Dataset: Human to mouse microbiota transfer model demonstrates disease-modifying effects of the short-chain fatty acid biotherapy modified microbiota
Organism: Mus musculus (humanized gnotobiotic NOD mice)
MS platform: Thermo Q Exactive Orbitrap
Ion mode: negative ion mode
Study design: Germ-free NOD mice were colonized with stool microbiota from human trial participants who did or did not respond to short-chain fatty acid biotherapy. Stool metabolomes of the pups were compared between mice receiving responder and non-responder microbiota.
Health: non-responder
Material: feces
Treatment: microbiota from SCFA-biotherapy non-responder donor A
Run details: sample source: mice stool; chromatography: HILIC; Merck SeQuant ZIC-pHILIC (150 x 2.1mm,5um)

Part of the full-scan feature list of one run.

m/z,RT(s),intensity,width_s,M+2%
234.0438,521,1.4e7,13,3
156.0775,522,7.4e6,13,-
218.1030,522,3.5e6,44,-
201.0402,526,5.5e6,25,-
198.0769,527,3.1e6,24,-
212.0561,530,3.6e6,16,-
175.0245,530,3.4e6,15,-
153.0191,531,8.2e6,15,-
220.1009,531,6.5e6,14,6
87.0084,531,4.0e6,22,-
161.0453,532,1.0e8,20,1
163.0609,532,2.1e7,21,-
168.0664,532,5.8e6,15,-
221.0663,537,8.2e6,26,-
124.0401,537,3.6e6,105,-
225.0072,538,1.7e7,25,2
205.0714,538,6.0e6,31,-
382.1615,543,3.1e6,21,-
289.0927,543,3.0e6,58,-
177.0402,544,3.4e6,15,-
262.0828,547,5.9e6,19,-
269.0664,551,9.7e6,20,-
191.0558,555,3.1e6,25,-
165.0667,558,1.4e7,21,-
251.0782,560,1.2e7,15,-
233.0663,563,4.2e6,50,-
243.1235,564,4.4e6,18,-
181.0504,566,5.7e6,18,-
199.0610,566,5.4e6,25,-
307.0819,568,1.1e7,16,-
323.1366,568,3.0e6,29,-
159.0296,570,6.8e6,16,-
403.1715,570,3.8e6,67,-
188.0925,571,5.2e6,34,-
172.0613,572,8.4e6,42,-
185.0452,575,8.4e6,25,-
187.0721,578,2.7e7,14,-
177.0402,579,3.7e6,17,-
254.0666,583,1.4e7,19,-
154.0508,585,4.1e6,18,-
269.1253,586,1.2e7,49,-
215.0558,586,1.1e7,32,-
111.0198,592,8.6e6,15,-
164.0714,593,2.4e7,15,-
194.9965,593,1.0e7,17,-
243.0618,593,3.2e6,15,-
361.1134,594,7.1e6,24,5
254.1228,597,3.3e6,16,-
89.0242,599,5.4e6,24,-
253.1190,600,2.7e7,16,-
245.1391,600,3.8e6,14,-
265.1190,601,3.0e6,13,-
206.9965,602,7.9e7,15,5
251.0770,604,4.9e6,25,-
332.0773,609,4.5e6,18,-
135.0310,610,5.6e6,15,-
249.0612,615,3.9e6,18,-
226.0827,616,5.0e6,15,-
272.0768,616,3.6e6,64,-
211.0278,617,1.7e7,24,5
259.0818,617,4.7e6,34,-
235.0820,617,4.6e6,51,-
305.0874,619,3.9e6,54,-
201.0402,619,3.0e6,24,-
172.0071,621,4.0e6,14,-
135.0661,621,3.2e6,15,-
270.0978,624,5.8e6,29,-
225.0071,625,4.5e7,33,-
297.1089,625,3.7e6,24,-
271.0818,625,3.0e6,31,-
128.0351,629,6.6e6,27,-
133.0504,629,4.3e6,24,-
226.0106,629,3.5e6,31,-
161.0452,630,5.0e6,42,-
313.1517,631,3.6e6,16,-
130.0871,632,2.5e7,15,-
323.0977,632,9.1e6,19,-
152.0020,632,3.2e6,15,-
202.0718,633,1.4e7,33,-
252.0986,633,6.9e6,16,-
137.1043,633,4.8e6,15,-
184.0611,634,4.0e6,19,-
139.0510,637,2.1e7,14,-
149.0452,639,3.0e6,20,-
277.0924,640,8.0e6,72,-
238.0718,641,4.8e6,17,-
341.1464,641,2.9e6,20,-
139.0398,643,4.9e6,18,-
331.1182,644,4.3e6,18,-
206.0656,646,4.5e6,13,-
206.0135,647,3.6e6,13,-
227.0227,648,4.6e7,26,-
162.0557,648,2.1e7,16,-
206.0454,648,5.4e8,15,1
163.0609,648,3.3e7,29,2
228.0272,648,1.5e7,17,-
413.0981,648,7.3e6,12,-
282.0287,648,2.9e6,15,-
191.0016,649,1.7e7,15,-
370.1131,650,3.5e6,14,-
206.0295,650,3.2e6,14,-
269.0661,651,1.8e7,20,-
267.0730,652,4.0e7,15,2
152.0309,652,1.5e7,15,-
245.0484,652,5.7e6,15,11
305.0697,653,2.6e7,16,-
135.0309,655,7.2e6,15,-
266.0891,655,7.2e6,16,-
226.0353,656,8.6e6,35,-
305.1250,656,5.9e6,18,-
217.1077,658,7.5e6,14,-
231.0506,660,6.8e6,17,-
241.1078,661,1.0e7,14,-
286.0927,661,1.0e7,31,-
214.0718,664,7.4e6,25,3
203.0559,666,9.2e6,21,-
159.0772,666,4.9e6,15,-
174.0769,668,3.4e6,15,-
229.0714,670,1.7e7,22,-
119.0348,670,5.3e6,23,-
177.0402,671,9.1e6,19,-
149.0718,671,6.4e6,16,-
309.1065,671,3.6e6,19,-
139.0069,672,1.1e7,13,5
287.1245,672,1.1e7,18,3
187.0973,676,7.3e6,13,-
247.1184,676,6.7e6,18,-
158.0456,677,2.4e7,24,-
253.0927,679,3.6e6,18,-
148.0436,680,6.2e6,14,-
179.0559,681,1.2e7,39,-
289.0926,681,1.1e7,19,-
272.0771,681,4.5e6,24,-
217.0714,689,1.2e7,23,-
221.0664,691,7.4e6,25,-
124.9912,694,7.3e6,14,-
203.0825,695,3.8e6,17,-
215.0559,699,4.3e6,18,-
205.0715,701,9.9e6,28,2
182.0457,705,7.6e6,16,-
318.0826,707,4.1e6,18,-
267.0720,707,3.7e6,16,-
274.1407,708,3.0e6,18,-
121.0504,715,3.3e6,15,-
251.0771,716,3.1e6,37,-
187.0358,718,3.2e6,14,-
181.0504,719,3.8e7,15,-
137.0606,719,2.9e7,15,-
214.0718,719,4.2e6,17,-
203.0323,719,3.7e6,15,-
255.1347,729,7.6e6,16,-
301.1038,730,8.3e6,25,-
149.0453,732,8.4e7,18,1
294.0839,733,9.3e6,21,-
197.0122,734,1.8e7,14,-
387.0596,735,1.4e7,50,-
215.0558,736,3.4e6,22,-
275.0767,738,3.1e6,20,-
105.0191,739,9.0e6,17,-
116.0715,742,1.1e7,17,-
312.0697,743,3.0e6,29,-
290.0877,746,1.2e8,44,-
263.0557,746,7.3e6,16,-
144.9752,746,5.9e6,151,-
165.0402,746,4.3e6,15,-
254.0666,747,1.5e7,31,2
100.9854,747,1.4e7,150,-
200.0562,748,5.5e6,25,-
128.0347,748,3.8e6,30,-
222.0388,750,6.7e6,32,-
200.0674,753,3.7e6,17,-
300.1199,755,3.6e6,20,-
227.0228,756,5.2e7,16,4
292.1039,756,2.0e7,23,2
367.1238,756,6.3e6,31,-
426.1259,759,7.8e6,23,-
114.0558,760,2.3e7,15,-
271.1296,760,3.5e6,16,-
359.1567,761,8.7e6,25,4
337.1135,764,3.6e6,26,6
188.9391,765,5.5e6,101,-
184.9677,765,4.2e6,114,-
228.9315,765,3.1e6,92,-
172.0613,767,6.7e6,27,-
162.9598,768,3.9e6,93,-
135.0297,768,1.6e7,18,-
122.9674,768,5.4e6,114,-
129.0191,770,3.1e6,24,-
205.0351,771,8.3e6,15,3
191.0558,771,3.0e6,26,-
262.0929,774,1.2e7,33,-
166.9571,774,4.0e6,112,-
326.0994,776,3.6e6,18,-
321.0488,781,6.0e6,14,-
180.0664,783,1.3e7,18,-
274.1044,787,7.2e6,24,-
179.0559,788,1.0e7,28,-
312.0946,789,6.4e6,20,-
389.0755,792,3.8e6,20,7
165.0402,799,3.1e7,36,2
